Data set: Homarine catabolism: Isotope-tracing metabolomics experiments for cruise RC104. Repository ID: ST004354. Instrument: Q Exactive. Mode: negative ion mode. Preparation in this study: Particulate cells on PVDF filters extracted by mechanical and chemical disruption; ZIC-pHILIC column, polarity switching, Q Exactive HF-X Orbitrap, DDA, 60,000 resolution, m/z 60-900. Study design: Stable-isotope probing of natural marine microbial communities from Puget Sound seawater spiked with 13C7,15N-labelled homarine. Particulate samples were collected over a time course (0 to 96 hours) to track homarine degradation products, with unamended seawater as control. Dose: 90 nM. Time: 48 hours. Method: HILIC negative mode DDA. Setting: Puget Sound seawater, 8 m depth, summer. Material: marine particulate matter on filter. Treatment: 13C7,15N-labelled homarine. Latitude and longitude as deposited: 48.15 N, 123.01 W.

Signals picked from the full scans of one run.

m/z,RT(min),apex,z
159.0667,2.51,5.2e4,-
108.0554,2.51,4.9e4,-
134.0712,2.51,4.7e4,-
121.0394,2.51,4.6e4,-
96.0554,2.51,4.2e4,-
146.0713,2.51,4.1e4,-
180.9571,2.51,4.0e4,-
180.0706,2.51,4.0e4,-
108.0190,2.51,3.8e4,-
114.0184,2.51,3.7e4,-
149.0457,2.51,3.5e4,-
198.0778,2.51,3.3e4,-
76.9867,2.51,3.2e4,-
93.0081,2.51,3.1e4,-
175.0616,2.51,3.1e4,-
177.0772,2.51,3.0e4,-
116.0241,2.51,2.9e4,-
137.0345,2.51,2.9e4,-
172.0619,2.51,2.8e4,-
144.0555,2.51,2.8e4,-
135.0664,2.51,2.7e4,-
133.0395,2.51,2.5e4,-
135.0552,2.51,2.5e4,-
84.0191,2.51,2.2e4,-
114.9331,2.51,2.0e4,-
164.0455,2.51,1.9e4,-
202.0727,2.51,1.8e4,-
61.0140,2.51,1.8e4,-
216.0883,2.51,1.8e4,-
190.0724,2.51,1.6e4,-
94.0034,2.51,1.6e4,-
139.0501,2.51,1.5e4,-
61.0019,2.51,1.4e4,-
156.0557,2.51,1.3e4,-
98.9655,2.53,2.2e4,-
310.8773,2.53,1.9e4,-
294.9031,2.55,4.4e4,-
361.1500,2.55,3.3e4,-
312.9012,2.55,1.3e4,-
117.9274,2.57,3.5e4,-
61.0362,2.57,3.0e4,-
246.9293,2.57,2.5e4,-
61.1149,2.59,8.9e4,-
194.9050,2.59,2.7e4,-
76.9900,2.59,1.6e4,-
350.8697,2.59,1.5e4,-
140.9644,2.62,4.4e4,-
212.2364,2.62,1.7e4,-
157.0509,2.64,5.2e4,-
160.0618,2.64,1.7e4,-
99.0186,2.66,5.5e4,-
97.0394,2.66,3.6e4,-
94.0285,2.66,3.1e4,-
127.0501,2.66,1.7e4,-
212.1242,2.66,1.5e4,-
377.9820,2.66,1.3e4,-
211.2789,2.69,5.6e4,-
66.0084,2.69,2.9e4,-
272.0183,2.69,2.1e4,-
61.0257,2.69,1.8e4,-
135.0300,2.69,1.7e4,-
112.0391,2.69,1.6e4,-
104.0241,2.69,1.5e4,-
115.0500,2.69,1.4e4,-
212.3621,2.69,1.3e4,-
130.0398,2.71,8.0e4,-
147.0664,2.71,3.7e4,-
156.9420,2.71,2.0e4,-
164.8989,2.71,1.7e4,-
192.0770,2.71,1.7e4,-
161.0459,2.71,1.6e4,-
158.0461,2.71,1.6e4,-
222.9141,2.71,1.3e4,-
188.0919,2.73,1.7e4,-
134.0460,2.73,1.4e4,-
146.9648,2.76,9.6e4,-
109.0093,2.76,2.1e4,-
334.8957,2.77,2.2e4,-
162.9019,2.77,2.2e4,-
249.0223,2.77,2.1e4,-
212.0251,2.77,1.7e4,-
61.0021,2.77,1.3e4,-
228.9313,2.79,8.5e4,-
186.1127,2.79,5.4e4,-
133.0858,2.79,2.8e4,-
96.9104,2.79,1.5e4,-
248.9728,2.79,1.5e4,-
61.1149,2.82,9.1e4,-
61.0168,2.82,4.7e4,-
73.0282,2.82,3.0e4,-
156.9954,2.82,2.7e4,-
90.0084,2.82,2.4e4,-
117.0189,2.82,1.7e4,-
164.0819,2.82,1.5e4,-
212.2365,2.82,1.5e4,-
90.9322,2.82,1.4e4,-
108.0384,2.82,1.4e4,-
142.9564,2.84,1.7e4,-
241.0827,2.84,1.5e4,-
400.8674,2.86,1.3e4,-
147.0665,2.88,5.3e4,-
108.0554,2.88,4.4e4,-
162.0662,2.88,3.9e4,-
105.0544,2.88,2.8e4,-
113.0344,2.88,2.1e4,-
174.0775,2.88,1.6e4,-
146.0541,2.88,1.4e4,-
156.0556,2.88,1.3e4,-
92.0322,2.88,1.3e4,-
95.0237,2.91,5.9e4,-
134.0711,2.91,3.2e4,-
160.0618,2.91,1.5e4,-
162.0774,2.93,1.7e4,-
146.0349,2.93,1.7e4,-
160.9532,2.93,1.4e4,-
113.0231,2.95,3.2e4,-
126.9860,2.95,2.2e4,-
117.0908,2.95,1.4e4,-
76.9867,2.98,3.1e4,-
111.0187,2.98,2.5e4,-
114.9004,2.98,1.7e4,-
119.0238,2.98,1.6e4,-
94.0397,2.98,1.3e4,-
212.0939,3.00,1.1e5,-
88.0390,3.00,5.6e4,-
238.1273,3.00,1.7e4,-
292.1916,3.02,2.5e4,-
165.0772,3.02,2.2e4,-
173.0825,3.02,2.2e4,-
190.0725,3.02,1.7e4,-
61.0205,3.02,1.6e4,-
61.0004,3.04,1.2e5,-
157.0509,3.04,3.8e4,-
159.0666,3.04,3.6e4,-
152.0454,3.04,2.1e4,-
119.0602,3.04,2.0e4,-
90.0084,3.06,2.5e4,-
61.0254,3.08,1.9e4,-
312.0108,3.08,1.5e4,-
229.0379,3.08,1.4e4,-
212.0551,3.10,1.1e5,-
281.2482,3.10,1.6e4,-
127.0752,3.10,1.3e4,-
158.0072,3.12,6.1e4,-
186.1127,3.12,5.3e4,-
157.0509,3.12,3.0e4,-
245.0663,3.12,1.9e4,-
157.0105,3.12,1.4e4,-
133.9435,3.12,1.3e4,-
127.0024,3.15,1.9e4,-
101.0343,3.15,1.8e4,-
236.1243,3.15,1.7e4,-
211.0664,3.15,1.6e4,-
235.1081,3.15,1.5e4,-
184.0065,3.15,1.3e4,-
248.9729,3.18,2.7e4,-
182.0119,3.21,2.7e4,-
212.0936,3.23,1.2e5,-
212.1325,3.23,3.4e4,-
131.0351,3.23,3.0e4,-
212.0253,3.23,1.9e4,-
132.0191,3.23,1.6e4,-
265.1571,3.23,1.3e4,-
141.0002,3.25,8.2e4,-
80.0104,3.25,6.2e4,-
212.2367,3.25,1.7e4,-
84.0441,3.25,1.6e4,-
133.0508,3.32,5.1e4,-
212.0170,3.32,4.3e4,-
131.0351,3.32,3.9e4,-
138.0661,3.32,3.1e4,-
147.0665,3.32,3.1e4,-
159.0667,3.32,2.9e4,-
94.9125,3.32,1.8e4,-
161.0823,3.32,1.7e4,-
90.9322,3.32,1.5e4,-
265.1289,3.34,3.4e4,-
76.9867,3.34,2.1e4,-
61.1150,3.36,1.0e5,-
212.8739,3.36,5.6e4,-
211.2792,3.36,4.9e4,-
61.0361,3.36,3.7e4,-
62.9992,3.36,1.6e4,-
157.0107,3.36,1.4e4,-
99.0074,3.38,2.1e4,-
201.1238,3.42,4.8e4,-
61.0168,3.42,3.9e4,-
211.7863,3.42,1.5e4,-
95.9843,3.44,1.8e4,-
212.1305,3.47,3.9e4,-
61.9919,3.47,1.3e4,-
126.9038,3.48,2.6e4,-
96.9835,3.48,2.2e4,-
337.3304,3.48,1.4e4,-
474.2853,3.48,1.3e4,-
157.0509,3.51,3.8e4,-
131.0350,3.51,3.6e4,-
171.0666,3.51,2.9e4,-
182.9304,3.51,1.7e4,-
247.1183,3.51,1.7e4,-
134.8649,3.51,1.5e4,-
196.9098,3.53,5.9e4,-
145.0508,3.53,5.9e4,-
147.0664,3.53,2.7e4,-
198.0778,3.53,2.1e4,-
61.0203,3.53,1.4e4,-
117.0544,3.55,2.3e4,-
212.1238,3.55,1.6e4,-
355.1871,3.55,1.6e4,-
126.9517,3.57,4.2e4,-
121.0031,3.57,2.2e4,-
158.9553,3.57,2.0e4,-
212.0258,3.57,1.8e4,-
164.0013,3.60,2.4e4,-
212.1326,3.62,2.8e4,-
208.0643,3.62,2.8e4,-
124.0004,3.62,1.3e4,-
61.1150,3.63,9.2e4,-
212.8740,3.63,5.2e4,-
211.2789,3.63,5.2e4,-
61.0360,3.63,3.3e4,-
151.0059,3.63,2.7e4,-
157.0509,3.63,2.2e4,-
61.0139,3.63,1.7e4,-
61.0040,3.63,1.5e4,-
236.1243,3.63,1.5e4,-
95.9844,3.63,1.5e4,-
136.8618,3.63,1.3e4,-
61.0004,3.66,1.1e5,-
61.0166,3.66,3.4e4,-
167.0703,3.66,2.4e4,-
207.9442,3.66,1.6e4,-
61.0021,3.70,2.0e4,-
61.0362,3.76,3.1e4,-
273.9166,3.79,1.4e4,-
128.9407,3.81,1.6e4,-
127.0388,3.85,2.0e4,-
136.9902,3.87,5.3e4,-
231.1344,3.87,2.1e4,-
175.0616,3.87,1.7e4,-
281.2482,3.87,1.5e4,-
143.0338,3.87,1.4e4,-
201.0765,3.87,1.3e4,-
145.0509,3.90,9.0e4,-
107.0431,3.90,6.4e4,-
150.0662,3.90,4.8e4,-
131.0351,3.90,4.6e4,-
171.0667,3.90,4.6e4,-
130.0399,3.90,4.1e4,-
147.0665,3.90,3.9e4,-
212.1326,3.90,3.0e4,-
146.0712,3.90,2.7e4,-
159.0662,3.90,2.7e4,-
173.0821,3.90,2.1e4,-
116.0241,3.90,1.9e4,-
198.0779,3.90,1.8e4,-
177.0773,3.90,1.7e4,-
133.0395,3.90,1.4e4,-
184.0620,3.90,1.3e4,-
141.0002,3.92,7.6e4,-
118.0398,3.92,4.8e4,-
212.0171,3.92,3.7e4,-
186.0776,3.92,3.2e4,-
161.0823,3.92,1.5e4,-
227.1033,3.92,1.4e4,-
135.0552,3.92,1.3e4,-
61.1147,3.94,6.7e4,-
150.9212,3.94,3.9e4,-
145.0494,3.94,2.8e4,-
189.0759,3.94,2.2e4,-
178.0170,3.94,1.8e4,-
201.1238,3.94,1.4e4,-
95.9843,3.94,1.4e4,-
107.0367,3.94,1.3e4,-
99.0074,3.96,1.7e4,-
61.0008,3.99,1.1e5,-
92.0240,3.99,9.3e4,-
105.0445,3.99,7.5e4,-
133.0507,3.99,5.7e4,-
157.0509,3.99,5.1e4,-
121.0507,3.99,4.8e4,-
163.0615,3.99,4.2e4,-
148.9232,3.99,3.8e4,-
138.0378,3.99,3.5e4,-
96.0554,3.99,3.4e4,-
159.0666,3.99,2.6e4,-
110.0428,3.99,2.5e4,-
144.0556,3.99,2.5e4,-
172.0619,3.99,2.2e4,-
123.0188,3.99,2.0e4,-
212.0257,3.99,1.8e4,-
74.0234,3.99,1.8e4,-
215.0819,3.99,1.8e4,-
135.0664,3.99,1.7e4,-
146.0349,3.99,1.7e4,-
138.0297,3.99,1.6e4,-
165.0771,3.99,1.6e4,-
121.0395,4.01,1.9e4,-
90.0084,4.01,1.7e4,-
61.1148,4.03,5.7e4,-
180.0706,4.03,2.2e4,-
173.0446,4.05,2.0e4,-
211.0663,4.05,1.4e4,-
235.1208,4.07,8.4e4,-
111.0187,4.07,5.6e4,-
228.0693,4.07,1.9e4,-
191.0552,4.07,1.7e4,-
132.8666,4.09,3.6e4,-
61.0179,4.09,2.7e4,-
187.1079,4.09,2.6e4,-
211.9116,4.09,1.6e4,-
198.9537,4.09,1.5e4,-
61.0006,4.12,1.2e5,-
145.0859,4.12,2.0e4,-
217.1191,4.14,6.6e4,-
115.0388,4.16,3.2e4,-
160.9715,4.16,1.8e4,-
61.0005,4.18,1.1e5,-
135.0346,4.18,1.4e4,-
211.2790,4.23,3.8e4,-
211.7862,4.23,1.4e4,-
154.9463,4.25,1.7e4,-
294.1789,4.25,1.3e4,-
61.0168,4.27,5.6e4,-
212.2371,4.27,1.8e4,-
212.1238,4.27,1.4e4,-
134.8649,4.29,1.9e4,-
61.0008,4.32,1.1e5,-
122.0235,4.32,7.7e4,1
133.0507,4.32,2.5e4,-
238.1273,4.32,1.8e4,-
112.9702,4.32,1.4e4,-
214.0807,4.36,1.2e5,1
146.0712,4.36,2.8e4,-
159.0662,4.36,1.8e4,-
143.0702,4.38,6.6e4,-
141.0002,4.40,6.5e4,-
110.0428,4.40,1.5e4,-
200.0017,4.40,1.4e4,-
109.0646,4.42,2.0e4,-
153.0546,4.42,2.0e4,-
120.0554,4.47,9.9e4,-
105.0445,4.47,8.1e4,-
136.0505,4.47,7.6e4,-
163.0615,4.47,6.3e4,-
133.0508,4.47,6.1e4,-
68.0129,4.47,5.4e4,-
131.0350,4.47,5.3e4,-
157.0510,4.47,5.0e4,-
147.0664,4.47,4.8e4,-
107.0238,4.47,4.8e4,-
159.0665,4.47,4.0e4,-
134.0712,4.47,3.2e4,-
93.0081,4.47,3.1e4,-
175.0616,4.47,2.6e4,-
76.9867,4.47,2.6e4,-
162.0663,4.47,2.6e4,-
108.0190,4.47,2.5e4,-
121.0394,4.47,2.3e4,-
173.0823,4.47,2.0e4,-
119.0602,4.47,1.7e4,-
135.0552,4.47,1.7e4,-
116.0241,4.47,1.6e4,-
67.0288,4.47,1.6e4,-
156.9954,4.47,1.4e4,-
236.1243,4.47,1.3e4,-
211.9113,4.49,1.5e4,-
61.1150,4.51,9.0e4,-
212.8741,4.51,5.4e4,-
211.2789,4.51,5.0e4,-
217.1184,4.54,6.4e4,-
169.9278,4.54,1.6e4,-
141.0002,4.56,8.8e4,-
155.0009,4.56,1.5e4,-
212.0172,4.58,3.7e4,-
185.0116,4.58,3.0e4,-
215.0820,4.58,2.0e4,-
357.0612,4.58,1.9e4,-
90.0084,4.58,1.6e4,-
74.0234,4.58,1.5e4,-
149.0597,4.58,1.5e4,-
213.0111,4.60,6.1e4,-
177.0772,4.60,1.7e4,-
178.0262,4.62,2.3e4,-
355.1871,4.62,1.5e4,-
156.9421,4.62,1.5e4,-
207.0882,4.64,8.6e4,-
92.0241,4.64,7.5e4,-
145.0508,4.64,6.9e4,-
111.0550,4.64,5.8e4,-
150.0662,4.64,4.6e4,-
148.0505,4.64,4.4e4,-
147.0664,4.64,2.4e4,-
94.0285,4.64,1.4e4,-
161.0823,4.64,1.4e4,-
134.0348,4.66,6.0e4,-
108.0554,4.66,2.9e4,-
134.0712,4.66,2.2e4,-
76.9867,4.66,1.8e4,-
84.0271,4.66,1.8e4,-
